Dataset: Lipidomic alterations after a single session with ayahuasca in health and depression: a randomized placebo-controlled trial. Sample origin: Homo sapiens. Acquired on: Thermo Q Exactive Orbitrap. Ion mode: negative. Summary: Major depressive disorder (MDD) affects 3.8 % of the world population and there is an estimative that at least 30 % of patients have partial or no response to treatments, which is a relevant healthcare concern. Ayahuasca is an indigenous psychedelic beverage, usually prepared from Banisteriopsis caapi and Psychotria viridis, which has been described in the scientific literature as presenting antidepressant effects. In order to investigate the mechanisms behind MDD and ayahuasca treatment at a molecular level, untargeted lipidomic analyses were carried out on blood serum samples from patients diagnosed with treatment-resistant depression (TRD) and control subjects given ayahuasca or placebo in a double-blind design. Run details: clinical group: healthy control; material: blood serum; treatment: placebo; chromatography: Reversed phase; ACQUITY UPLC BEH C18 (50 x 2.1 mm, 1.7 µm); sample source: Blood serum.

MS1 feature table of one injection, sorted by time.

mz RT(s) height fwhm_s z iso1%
773.977 811 3.4e5 12 - -
552.266 811 2.6e5 11 - -
387.166 811 2.3e5 7 - -
752.571 811 2.1e5 4 - -
343.176 811 1.9e5 13 - -
344.038 812 3.9e5 19 - -
509.252 812 2.1e5 7 - -
475.255 812 2.1e5 13 - -
275.150 812 2.0e5 16 - -
389.291 812 1.8e5 6 - -
331.176 813 2.6e5 16 - -
317.197 813 2.2e5 12 - -
217.023 813 2.1e5 10 - -
451.043 813 1.8e5 9 - -
403.270 813 1.8e5 8 - -
520.276 813 1.7e5 5 - -
417.249 813 1.6e5 13 - -
415.234 814 3.3e5 15 - -
467.313 814 2.4e5 5 - -
389.182 814 2.3e5 20 - -
478.230 814 2.2e5 4 - -
489.270 814 2.1e5 12 - -
508.239 814 2.0e5 7 - -
419.229 814 1.9e5 11 - -
461.239 814 1.8e5 10 - -
229.144 814 1.6e5 6 - -
213.077 814 1.4e5 7 - -
236.971 814 3.0e5 11 - -
531.317 814 2.5e5 7 - -
433.208 814 2.3e5 11 - -
477.270 814 1.9e5 9 - -
243.160 814 1.9e5 10 - -
473.239 814 1.9e5 10 - -
145.087 814 1.5e5 17 - -
301.129 814 1.5e5 13 - -
453.190 814 1.5e5 5 - -
401.182 814 1.5e5 6 - -
471.259 814 1.4e5 8 - -
333.155 815 2.8e5 16 - -
188.005 815 2.2e5 18 - -
